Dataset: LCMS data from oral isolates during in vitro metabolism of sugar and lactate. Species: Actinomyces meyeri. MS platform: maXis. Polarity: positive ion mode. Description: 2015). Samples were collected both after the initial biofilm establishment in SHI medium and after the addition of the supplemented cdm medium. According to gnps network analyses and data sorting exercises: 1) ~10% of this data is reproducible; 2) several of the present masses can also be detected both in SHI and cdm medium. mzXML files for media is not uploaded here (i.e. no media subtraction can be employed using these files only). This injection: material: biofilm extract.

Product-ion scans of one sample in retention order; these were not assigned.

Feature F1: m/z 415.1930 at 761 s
116.054: 42, 118.044: 15, 157.107: 17, 172.115: 100, 195.034: 31, 197.135: 17, 207.908: 16, 236.001: 20, 236.990: 15, 260.155: 15

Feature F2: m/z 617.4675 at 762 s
248.922: 8, 287.966: 7, 363.929: 7, 371.988: 7, 393.979: 8, 540.013: 8, 557.160: 9, 558.015: 14, 569.030: 8, 617.460: 100

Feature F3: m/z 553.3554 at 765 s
150.125: 10, 250.051: 11, 287.173: 9, 297.332: 9, 411.380: 9, 469.286: 10, 550.628: 100, 551.341: 9, 551.631: 66, 551.707: 10

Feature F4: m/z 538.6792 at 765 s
281.300: 15, 370.217: 18, 421.319: 15, 432.060: 15, 472.893: 16, 477.283: 16, 497.044: 15, 497.306: 18, 536.593: 32, 538.671: 100

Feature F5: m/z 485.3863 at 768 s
105.071: 9, 145.105: 7, 156.138: 6, 201.050: 6, 226.960: 6, 352.902: 8, 447.131: 7, 447.359: 6, 483.371: 6, 485.380: 100

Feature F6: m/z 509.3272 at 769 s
98.059: 11, 109.102: 13, 133.083: 13, 166.085: 17, 336.267: 12, 435.247: 13, 504.714: 24, 506.782: 11, 507.362: 17, 509.323: 100

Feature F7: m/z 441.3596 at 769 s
170.094: 12, 226.952: 13, 307.720: 13, 412.372: 15, 421.278: 13, 432.309: 12, 438.496: 13, 439.352: 25, 439.503: 16, 441.354: 100

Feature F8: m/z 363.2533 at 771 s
105.026: 12, 124.076: 13, 149.026: 17, 150.130: 11, 158.963: 28, 226.952: 25, 233.112: 13, 251.125: 25, 331.257: 11, 363.251: 100

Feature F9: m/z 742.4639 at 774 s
162.962: 14, 184.073: 20, 599.517: 16, 600.505: 17, 603.541: 19, 708.462: 100, 708.963: 82, 709.470: 35, 719.448: 21, 740.555: 22

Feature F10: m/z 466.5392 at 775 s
109.099: 15, 184.070: 13, 242.278: 13, 247.011: 12, 265.969: 12, 339.897: 14, 345.734: 16, 463.348: 13, 464.338: 28, 466.533: 100

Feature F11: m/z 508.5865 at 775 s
130.063: 11, 134.996: 12, 177.053: 11, 238.251: 10, 296.101: 11, 302.211: 12, 447.704: 14, 465.298: 16, 497.861: 13, 508.581: 100

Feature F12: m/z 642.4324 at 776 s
107.088: 4, 177.113: 4, 187.084: 4, 283.271: 4, 311.298: 4, 313.282: 4, 505.298: 4, 639.401: 4, 639.618: 5, 642.433: 100
